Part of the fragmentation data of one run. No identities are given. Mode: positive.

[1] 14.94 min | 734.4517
other peaks, up to 15%: 216.9573 223.1576 259.2098 303.2776 304.2692 329.1706 349.3568 392.2726 393.0274 434.2389 456.3262 510.0728 525.1691 568.8025 613.2387 619.9333 627.4323 656.1802 657.4517 674.3105 675.2943 682.9671 699.1756 700.1750 718.5169. main peaks, over 15%: 348.1585 701.2740 719.3502.

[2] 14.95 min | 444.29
other peaks, up to 15%: 194.8863 227.0870 267.2634 307.2174 320.3502 331.2356 380.9726 383.3273 384.1191 390.1594 398.3585 401.3512 407.2803 408.1354 425.5153 428.8232. main peaks, over 15%: 179.0584 293.1537 373.0374 377.0165 390.7398 391.2746 399.2520 409.2768 415.1669 420.9337 426.3326 427.0916.

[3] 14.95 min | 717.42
other peaks, up to 15%: 215.1248 259.1197 434.8429 435.4716 443.4349 478.9617 479.5650 523.2601 525.2974 566.9680 611.2738 655.2274 672.0704 689.6348. main peaks, over 15%: 303.2214 391.1232 699.2197.

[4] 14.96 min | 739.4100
other peaks, up to 15%: 415.2858 519.2125 552.4523 567.1161 569.2408 651.4252 695.5502 721.2689. main peaks, over 15%: 551.3614.

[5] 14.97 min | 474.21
other peaks, up to 15%: 282.2850 290.1800. main peaks, over 15%: 187.0882 209.2363 269.2156 273.1005 293.0154 367.3969 370.9512 374.4042 375.4041 377.4392 380.2885 392.1052 394.3313 405.0818 411.4710 413.7344 417.2781 429.1921 437.2897 438.0827 439.1938 450.8814 455.3069 456.1908 457.4100 465.7004.

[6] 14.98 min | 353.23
other peaks, up to 15%: 150.8943 187.0509 195.9449 207.1248 233.1054 243.2542 246.9977 259.1690 262.3072 263.1185 267.3047 271.2630 277.2783 281.2610 289.1877 290.2606 297.2340 303.1578 315.3346 335.6891. main peaks, over 15%: 299.2226 307.2818 308.1239 317.2014 335.0873 344.2989.

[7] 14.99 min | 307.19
other peaks, up to 15%: 118.8960 126.9792 134.9989 137.0653 179.1421 195.1552 233.0907 243.1213 247.2132 261.2159 271.1204 290.0706. main peaks, over 15%: 108.9411 289.0753.

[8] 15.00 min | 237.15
other peaks, up to 15%: 119.1172 121.0047 130.9454 132.9880 136.9601 149.1513 161.0618 173.0866 191.0976 201.0893. main peaks, over 15%: 159.0341 163.0706 177.0439 181.0273 219.1020.

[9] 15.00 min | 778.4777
other peaks, up to 15%: 259.1060 347.1979 417.1002 477.2423 479.2432 505.0647 567.3242 699.2612 742.5920 762.7135. main peaks, over 15%: 303.3127 391.2228 743.2355 761.2878.

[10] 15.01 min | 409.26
other peaks, up to 15%: 145.1319 156.9500 171.1459 173.1053 183.1780 195.2226 197.1527 199.0620 201.1452 207.2414 211.2040 214.9677 237.1380 251.1372 253.1689 263.2689 317.1027 328.6956 333.1436 355.3390 363.1465 379.1456 400.1817. main peaks, over 15%: 281.1812 293.2022 299.2155 373.2181 391.2040.

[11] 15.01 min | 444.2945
other peaks, up to 15%: 214.9944 237.1367 257.3245 289.0668 291.1927 293.0697 294.1170 318.0919 323.3061 331.8689 353.1837 373.1123 385.7826 387.2687 396.1982 399.0478 399.9992 406.7286 437.2070. main peaks, over 15%: 341.2025 347.3588 367.4028 374.1782 392.1769 409.2213 410.2855 427.1123 436.6683.

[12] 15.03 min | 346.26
other peaks, up to 15%: 154.8391 195.2417 234.7292 282.9988 310.2170 328.0875 337.0757 337.6707. main peaks, over 15%: 172.9557 212.8049 275.1305 293.0835 311.0381.

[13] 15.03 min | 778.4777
other peaks, up to 15%: 260.0717 303.2110 304.3066 347.0973 348.0873 435.2378 436.1690 479.5603 480.4928 521.3408 522.3912 524.3923 566.3679 568.1403 612.1188 699.8237 700.4133 726.4956 732.8296 743.7014. main peaks, over 15%: 744.2582 762.1918.

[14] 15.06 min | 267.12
other peaks, up to 15%: 118.9347 121.0769 125.1137 126.0360 147.0002 157.1034 161.2041 169.0058 185.0900 187.0633 193.2338 207.2572 209.1080 211.0417 222.0677 231.0891 239.0793. main peaks, over 15%: 175.1673 225.9312 249.1824.

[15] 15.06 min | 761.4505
other peaks, up to 15%: 215.0610 221.1124 251.1206 283.2273 316.1959 367.0764 389.0841 391.1124 422.1286 449.3923 481.3822 523.1154 559.7117 592.2784 636.1213 645.0367 679.3859 699.6440 716.9589 743.5349. main peaks, over 15%: 347.2731 425.2184 435.4228 611.4809 743.0192.

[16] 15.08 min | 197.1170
other peaks, up to 15%: 106.9845 161.0008. main peaks, over 15%: 135.0030 178.9883.

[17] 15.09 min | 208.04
other peaks, up to 15%: 125.9479 131.0152 137.0719 147.1839 147.9276 152.0712 164.0061 172.0085 184.9585 189.0352 191.0639. main peaks, over 15%: 148.9814 165.0358 166.0913 166.8329 171.1409 180.0532 189.9597.

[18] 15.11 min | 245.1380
other peaks, up to 15%: 170.0402 228.1295. main peaks, over 15%: 187.0993 188.0496 228.9582.

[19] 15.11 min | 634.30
other peaks, up to 15%: 258.0656 362.3920 390.7811 435.0543 477.8443 479.2538 485.4705 505.3099 529.9351 540.2610 559.2524 571.7137 580.1445 596.7324 607.2321 616.8027 617.3333. main peaks, over 15%: 399.2607 417.2109 500.1587 518.0169 598.1209 615.9680.

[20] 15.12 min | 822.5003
other peaks, up to 15%: 259.1964 389.0132 391.1477 415.1253 433.4281 435.2740 477.3828 521.5117 523.1634 567.2212 611.1716 684.5630 699.1412 764.2780. main peaks, over 15%: 303.0347 347.2642 479.2976 655.3598 787.1686 805.1370.

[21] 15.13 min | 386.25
other peaks, up to 15%: 173.2042 191.1978 194.0313 254.9678 263.0299 281.1154 294.2064 305.1320 308.2939 310.3343 315.1268 338.9597. main peaks, over 15%: 219.1983 221.1415 251.2069 261.1748 270.1984 271.1531 297.2905 333.0412 334.2286 340.1727 341.1608 350.2952 351.1078 367.9925 368.7843 377.2302.

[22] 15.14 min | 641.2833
other peaks, up to 15%: 326.8073 397.1667 524.7910 562.1667 605.0000 621.6939 623.3026. main peaks, over 15%: 236.1598 305.3732 351.3389 451.2933 467.1876 476.0345 479.0339 498.9442 506.0750 532.9001 547.2299 561.3403 587.2064 604.3177.

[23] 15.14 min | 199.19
other peaks, up to 15%: 81.0207 82.9881 83.9259 85.9180 93.0623 94.9731 96.0227 96.9720 97.9859 108.0639 111.0568 112.0461 115.1210 122.1500 129.0511 138.8366 163.0415 178.0028 179.0986 187.1489. main peaks, over 15%: 135.0646 137.1491 157.0828 157.9592 171.0190 181.0293.

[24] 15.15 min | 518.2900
other peaks, up to 15%: 255.3071 276.2001 304.0840 360.7823 398.8065 410.1713 447.5343 450.5371 455.3580 456.3628 461.3646 490.2075 516.2037. main peaks, over 15%: 192.9086 305.0051 391.2013 421.3724 436.2228 459.0950 465.0677 473.2855 477.0578 482.9601 493.7398 497.1565 499.3961 501.1985 508.8606.

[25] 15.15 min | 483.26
other peaks, up to 15%: 161.1168 211.2560 229.1181 239.0596 243.1457 249.1064 253.1166 257.0834 258.0590 277.1490 279.2072 282.3100 302.9079 319.2596 345.2892 363.2288 363.9809 397.2553 411.1255 419.2652 438.9778 464.6757. main peaks, over 15%: 281.0830 321.1217 429.0628 437.2216 446.9578 465.2708.

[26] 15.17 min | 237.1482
other peaks, up to 15%: 132.0909 136.0864 150.1519 162.1002 164.0796 174.0523 177.1284 192.0762 195.1469 195.9820 202.1531 217.0832 220.9698 225.7767. main peaks, over 15%: 159.1165 160.0482 177.9796 180.9755 181.9771 220.0939.

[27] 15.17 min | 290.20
other peaks, up to 15%: 121.0469 129.0028 132.9093 148.0422 159.0386 178.1828 183.1474 184.7950 190.2065 191.2206 201.8743 206.2487 212.0608 212.9723 226.9452 228.2782 234.0485 247.1670 258.2004 272.7827 281.0325 290.2015. main peaks, over 15%: 208.9917 245.0948 247.9726 249.0761 254.1652 272.0405.

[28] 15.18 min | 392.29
other peaks, up to 15%: 157.0271 168.0763 173.0844 213.2365 259.2990 260.0740 260.7972 261.7478 270.0827 274.2500 278.9673 281.2972 300.0006 318.2540 347.2168 374.9496 383.0925. main peaks, over 15%: 148.9680 149.9421 166.9691 279.9160 374.2104.

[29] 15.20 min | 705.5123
other peaks, up to 15%: 275.2991 362.0562 363.4341 372.1277 421.3983 425.2192 432.3559 481.4152 490.4043 531.2395 541.0043 569.2665 634.5717 652.2849 668.7579. main peaks, over 15%: 660.5313 664.2084 670.3893 687.7782 688.4780.

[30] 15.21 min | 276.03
other peaks, up to 15%: 116.9445 145.0155 157.0853 163.0968 169.1784 175.1496 186.8282 192.9175 198.8111 206.8852 216.8630 218.1990 219.0082 220.2233 234.1203 240.9454 245.1476 247.0919 248.0559 258.0283 260.1789 267.1957. main peaks, over 15%: 172.9449 215.1357 216.0638 234.8275 257.1160 259.0432.

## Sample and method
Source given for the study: sea water
MS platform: TSQ Vantage (Thermo Scientific)
Run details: setting: coastal bay, surface water; material: surface seawater; method: reverse phase LC, TSQ Vantage SRM, ESI
Project: MetaboLights MTBLS293 - GNPS Metabolites from surface seawater collected in Narragansett Bay
